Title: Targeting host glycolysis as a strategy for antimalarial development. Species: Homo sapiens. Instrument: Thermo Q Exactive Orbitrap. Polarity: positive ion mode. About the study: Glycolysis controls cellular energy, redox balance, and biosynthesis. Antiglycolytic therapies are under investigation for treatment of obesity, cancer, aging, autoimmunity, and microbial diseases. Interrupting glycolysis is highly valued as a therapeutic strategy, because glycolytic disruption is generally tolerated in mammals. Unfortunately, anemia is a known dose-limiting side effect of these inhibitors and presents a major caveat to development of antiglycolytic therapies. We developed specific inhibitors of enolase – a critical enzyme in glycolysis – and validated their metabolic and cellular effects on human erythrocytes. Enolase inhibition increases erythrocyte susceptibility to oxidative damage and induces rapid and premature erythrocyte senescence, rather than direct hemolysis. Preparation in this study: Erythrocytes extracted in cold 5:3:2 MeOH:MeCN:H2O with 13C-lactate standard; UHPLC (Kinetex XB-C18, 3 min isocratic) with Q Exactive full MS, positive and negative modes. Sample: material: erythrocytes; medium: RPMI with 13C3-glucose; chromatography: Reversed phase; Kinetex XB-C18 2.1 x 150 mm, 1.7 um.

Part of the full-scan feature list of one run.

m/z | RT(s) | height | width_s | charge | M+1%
842.056 | 79 | 3.2e6 | 6 | - | -
758.102 | 79 | 3.2e6 | 4 | - | -
798.000 | 79 | 2.9e6 | 3 | - | -
247.144 | 79 | 2.7e6 | 9 | - | -
758.152 | 79 | 2.5e6 | 2 | - | -
758.201 | 79 | 2.5e6 | 4 | - | -
798.106 | 79 | 2.4e6 | 5 | - | -
721.954 | 79 | 2.3e6 | 6 | - | -
797.790 | 79 | 2.1e6 | 8 | - | -
797.949 | 79 | 2.0e6 | 5 | - | -
842.110 | 79 | 1.6e6 | 6 | - | -
797.054 | 79 | 1.6e6 | 5 | - | -
757.848 | 79 | 1.6e6 | 7 | 2 | 76
797.264 | 79 | 1.5e6 | 4 | 1 | 77
721.143 | 79 | 1.5e6 | 6 | - | -
689.093 | 79 | 1.5e6 | 5 | - | -
798.054 | 79 | 1.5e6 | 8 | - | -
689.411 | 79 | 1.4e6 | 6 | - | -
757.902 | 79 | 1.3e6 | 6 | - | -
798.160 | 79 | 1.2e6 | 6 | - | -
688.410 | 79 | 1.1e6 | 4 | - | -
757.550 | 79 | 1.1e6 | 3 | - | -
757.453 | 79 | 9.7e5 | 2 | - | -
841.058 | 79 | 9.4e5 | 4 | 3 | 204
797.157 | 79 | 6.6e5 | 6 | - | -
840.333 | 79 | 5.6e5 | 5 | - | -
842.167 | 79 | 2.8e6 | 5 | - | -
797.894 | 79 | 2.8e6 | 5 | - | -
758.051 | 79 | 2.5e6 | 5 | - | -
841.447 | 79 | 2.4e6 | 2 | - | -
842.281 | 79 | 2.1e6 | 5 | - | -
891.705 | 79 | 1.8e6 | 5 | - | -
757.253 | 79 | 1.8e6 | 4 | - | -
841.999 | 79 | 1.7e6 | 5 | 3 | 114
841.334 | 79 | 1.7e6 | 6 | - | -
757.151 | 79 | 1.5e6 | 2 | - | -
891.531 | 79 | 1.0e6 | 6 | - | -
659.393 | 79 | 9.6e5 | 7 | - | -
756.999 | 79 | 7.9e5 | 4 | 2 | 119
269.968 | 79 | 7.1e5 | 14 | - | -
720.571 | 79 | 5.5e5 | 6 | - | -
81.018 | 80 | 1.7e8 | 6 | - | -
79.030 | 80 | 4.5e6 | 3 | - | -
721.288 | 80 | 1.6e6 | 5 | - | -
797.739 | 80 | 1.0e6 | 6 | - | -
721.242 | 80 | 1.0e6 | 7 | - | -
160.034 | 80 | 9.1e5 | 14 | - | -
134.045 | 80 | 8.4e6 | 4 | - | -
393.286 | 80 | 6.5e6 | 4 | 1 | 23
146.007 | 80 | 2.8e6 | 16 | - | -
157.515 | 80 | 1.6e6 | 13 | - | -
154.993 | 80 | 1.2e6 | 9 | - | -
659.351 | 80 | 1.2e6 | 8 | - | -
159.040 | 80 | 9.0e5 | 19 | - | -
658.655 | 80 | 7.7e5 | 7 | - | -
757.353 | 80 | 7.6e5 | 9 | - | -
204.123 | 80 | 6.6e5 | 2 | - | -
176.975 | 80 | 5.7e5 | 6 | - | -
157.044 | 80 | 4.6e5 | 4 | - | -
79.019 | 81 | 2.7e7 | 4 | - | -
79.020 | 81 | 2.7e7 | 5 | - | -
148.061 | 81 | 1.8e7 | 5 | 1 | 5
287.978 | 81 | 4.4e6 | 13 | - | -
421.317 | 81 | 3.1e6 | 4 | 1 | 22
209.964 | 81 | 2.7e6 | 9 | - | -
157.029 | 81 | 1.4e6 | 9 | - | -
277.950 | 81 | 1.2e6 | 6 | - | -
248.932 | 81 | 1.1e6 | 7 | - | -
157.030 | 81 | 1.0e6 | 6 | - | -
250.928 | 81 | 9.3e5 | 9 | - | -
145.489 | 81 | 8.5e5 | 5 | - | -
215.958 | 81 | 7.0e5 | 9 | - | -
165.501 | 81 | 6.8e5 | 6 | - | -
81.018 | 82 | 2.0e8 | 6 | - | -
145.988 | 82 | 4.5e6 | 11 | - | -
160.497 | 82 | 2.3e6 | 8 | - | -
146.986 | 82 | 2.2e6 | 11 | - | -
689.277 | 82 | 1.6e6 | 4 | - | -
145.986 | 82 | 1.6e6 | 7 | - | -
213.963 | 82 | 1.3e6 | 10 | - | -
144.490 | 82 | 1.2e6 | 11 | - | -
164.967 | 82 | 7.9e5 | 6 | - | -
78.014 | 82 | 7.3e5 | 11 | - | -
80.025 | 82 | 8.6e7 | 3 | 1 | 11
143.990 | 82 | 9.1e5 | 7 | - | -
191.978 | 82 | 8.8e5 | 9 | - | -
138.000 | 83 | 1.5e6 | 13 | - | -
232.956 | 83 | 7.5e5 | 5 | - | -
137.503 | 83 | 7.2e5 | 2 | - | -
161.027 | 83 | 5.8e5 | 7 | - | -
81.018 | 84 | 1.8e8 | 4 | 1 | 3
291.929 | 84 | 2.1e6 | 9 | - | -
281.900 | 84 | 2.1e6 | 11 | - | -
230.959 | 84 | 1.8e6 | 9 | - | -
283.897 | 84 | 1.3e6 | 11 | - | -
271.188 | 84 | 9.8e5 | 19 | - | -
293.926 | 84 | 8.1e5 | 9 | - | -
248.927 | 84 | 7.4e5 | 7 | - | -
152.492 | 84 | 3.8e5 | 2 | - | -
157.035 | 84 | 2.1e8 | 20 | 1 | 0
80.021 | 84 | 3.5e7 | 25 | 1 | 2
134.045 | 84 | 1.8e7 | 7 | - | -
144.988 | 84 | 1.6e7 | 9 | - | -
137.002 | 84 | 1.5e7 | 11 | - | -
158.039 | 84 | 9.7e6 | 19 | - | -
246.931 | 84 | 3.0e6 | 9 | - | -
176.009 | 84 | 2.6e6 | 11 | - | -
166.502 | 84 | 1.5e6 | 7 | - | -
259.983 | 84 | 1.2e6 | 6 | - | -
65.995 | 84 | 1.2e6 | 29 | - | -
308.973 | 84 | 1.2e6 | 7 | - | -
265.930 | 84 | 7.4e5 | 10 | - | -
167.499 | 84 | 7.3e5 | 2 | - | -
168.485 | 84 | 7.3e5 | 7 | - | -
118.508 | 84 | 7.0e5 | 6 | - | -
126.494 | 84 | 6.2e5 | 7 | - | -
252.108 | 84 | 5.0e5 | 2 | - | -
137.476 | 84 | 4.6e5 | 6 | - | -
148.992 | 84 | 4.6e5 | 5 | - | -
230.965 | 84 | 3.9e5 | 7 | - | -
79.022 | 85 | 4.0e9 | 10 | - | -
167.487 | 85 | 5.0e6 | 9 | - | -
150.951 | 85 | 4.3e6 | 10 | - | -
153.489 | 85 | 3.5e6 | 9 | - | -
158.035 | 85 | 3.3e6 | 19 | - | -
473.119 | 85 | 1.1e6 | 5 | 1 | 13
228.965 | 85 | 1.0e6 | 9 | - | -
185.993 | 85 | 9.6e5 | 14 | - | -
74.025 | 85 | 8.7e5 | 9 | - | -
145.490 | 85 | 6.4e5 | 8 | - | -
319.002 | 85 | 5.3e5 | 4 | - | -
177.007 | 85 | 5.1e5 | 3 | - | -
134.920 | 85 | 4.3e5 | 4 | - | -
256.960 | 85 | 5.1e6 | 12 | 1 | 3
240.988 | 85 | 3.2e6 | 7 | - | -
184.995 | 85 | 1.6e6 | 9 | - | -
81.020 | 85 | 1.4e6 | 6 | - | -
154.487 | 85 | 8.7e5 | 9 | - | -
260.956 | 85 | 8.2e5 | 18 | - | -
97.995 | 85 | 6.8e5 | 10 | - | -
155.991 | 85 | 6.7e5 | 10 | - | -
427.095 | 85 | 4.3e5 | 5 | - | -
264.968 | 85 | 4.2e5 | 4 | - | -
255.963 | 85 | 4.1e5 | 4 | - | -
134.956 | 85 | 3.9e5 | 4 | - | -
88.040 | 86 | 3.2e6 | 6 | - | -
116.035 | 86 | 1.6e6 | 9 | - | -
263.934 | 86 | 1.5e6 | 10 | - | -
88.077 | 86 | 9.6e5 | 6 | - | -
137.504 | 86 | 8.2e5 | 4 | - | -
135.048 | 86 | 7.5e5 | 7 | - | -
152.952 | 86 | 6.7e5 | 9 | - | -
76.040 | 86 | 6.2e5 | 6 | - | -
271.967 | 86 | 5.6e5 | 6 | - | -
328.019 | 86 | 5.4e5 | 4 | - | -
105.982 | 86 | 4.9e5 | 4 | - | -
303.953 | 86 | 4.6e5 | 8 | - | -
172.977 | 86 | 3.7e5 | 4 | - | -
302.960 | 86 | 3.7e5 | 15 | - | -
273.963 | 87 | 7.6e6 | 11 | - | -
245.968 | 87 | 3.5e6 | 7 | - | -
275.958 | 87 | 1.1e6 | 13 | - | -
167.954 | 87 | 9.0e5 | 9 | - | -
168.962 | 87 | 8.4e5 | 9 | - | -
342.984 | 87 | 7.6e5 | 5 | - | -
180.984 | 87 | 4.4e5 | 4 | - | -
145.134 | 87 | 3.8e5 | 5 | - | -
247.963 | 87 | 5.8e5 | 6 | - | -
76.040 | 88 | 7.0e5 | 3 | - | -
76.076 | 88 | 4.0e5 | 3 | - | -
79.022 | 89 | 2.9e9 | 3 | - | -
81.016 | 89 | 6.5e5 | 9 | - | -
274.103 | 89 | 5.4e5 | 4 | - | -
157.029 | 90 | 1.0e6 | 11 | - | -
157.030 | 90 | 6.4e5 | 8 | - | -
123.056 | 92 | 1.2e7 | 3 | 1 | 5
150.058 | 92 | 1.0e6 | 2 | - | -
165.055 | 92 | 5.8e5 | 7 | - | -
132.102 | 93 | 1.4e7 | 13 | 1 | 7
86.097 | 93 | 4.7e6 | 13 | 1 | 7
182.081 | 93 | 1.9e6 | 9 | 1 | 16
136.076 | 93 | 7.7e5 | 12 | - | -
79.022 | 94 | 2.8e9 | 7 | - | -
159.031 | 94 | 1.0e7 | 7 | - | -
81.026 | 94 | 6.0e6 | 3 | - | -
301.958 | 94 | 4.3e6 | 20 | - | -
80.025 | 95 | 5.8e7 | 9 | - | -
116.006 | 95 | 7.8e5 | 21 | - | -
204.000 | 95 | 3.8e5 | 26 | - | -
107.000 | 96 | 8.6e5 | 31 | - | -
123.044 | 96 | 4.4e5 | 13 | - | -
81.018 | 97 | 1.2e8 | 4 | - | -
223.944 | 97 | 3.0e6 | 11 | - | -
162.974 | 97 | 1.1e6 | 40 | - | -
157.515 | 97 | 4.7e5 | 7 | - | -
93.038 | 97 | 6.1e5 | 16 | - | -
247.144 | 98 | 4.5e5 | 19 | - | -
79.022 | 99 | 1.9e9 | 3 | - | -
180.984 | 99 | 5.2e5 | 33 | - | -
338.102 | 99 | 4.4e5 | 8 | - | -
